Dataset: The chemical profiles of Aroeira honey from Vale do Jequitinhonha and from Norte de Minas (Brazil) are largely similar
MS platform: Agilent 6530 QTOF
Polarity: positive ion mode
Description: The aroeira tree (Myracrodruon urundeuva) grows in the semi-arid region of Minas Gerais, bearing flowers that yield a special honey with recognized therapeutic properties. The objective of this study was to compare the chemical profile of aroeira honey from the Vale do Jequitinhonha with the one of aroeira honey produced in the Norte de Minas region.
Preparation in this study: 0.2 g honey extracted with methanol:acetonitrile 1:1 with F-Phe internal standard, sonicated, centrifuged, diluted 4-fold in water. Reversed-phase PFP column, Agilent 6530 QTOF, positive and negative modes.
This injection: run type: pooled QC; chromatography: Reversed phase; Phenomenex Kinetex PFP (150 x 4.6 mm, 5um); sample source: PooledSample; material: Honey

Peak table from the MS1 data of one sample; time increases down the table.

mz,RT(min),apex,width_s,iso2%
414.274,4.72,1.2e3,6,-
140.958,4.72,1.7e3,4,-
144.102,4.73,1.6e3,4,-
216.124,4.73,1.1e3,4,-
186.969,4.74,1.5e3,3,-
161.063,4.76,2.2e3,24,-
280.118,4.77,2.8e3,18,-
328.130,4.77,2.6e3,16,-
298.129,4.77,1.8e3,22,-
144.101,4.78,1.6e3,24,-
278.149,4.78,1.2e3,20,-
166.958,4.78,1.5e3,17,-
276.191,4.79,2.1e3,6,-
138.091,4.81,1.2e3,7,-
237.087,4.82,3.9e3,10,-
219.076,4.82,1.1e3,7,-
148.040,4.83,1.3e3,8,-
223.064,4.83,1.1e3,10,-
393.297,4.84,2.2e3,23,-
111.044,4.84,1.4e3,12,-
125.926,4.84,1.3e3,4,-
273.185,4.84,1.3e3,8,-
128.050,4.84,1.2e3,9,-
122.097,4.85,3.1e3,3,-
109.944,4.85,2.3e3,4,-
329.171,4.85,2.0e3,6,-
315.156,4.85,1.9e3,4,-
141.002,4.85,1.4e3,7,-
353.307,4.85,1.3e3,6,-
121.029,4.86,2.6e3,61,-
122.966,4.86,2.3e3,9,-
297.241,4.86,2.0e3,14,-
146.094,4.87,1.6e3,11,-
207.032,4.87,1.3e3,20,-
126.967,4.87,1.3e3,28,-
124.045,4.89,2.3e3,3,-
127.074,4.89,1.3e3,25,-
175.920,4.89,1.5e3,27,-
316.136,4.89,1.3e3,4,-
142.121,4.89,1.1e3,6,-
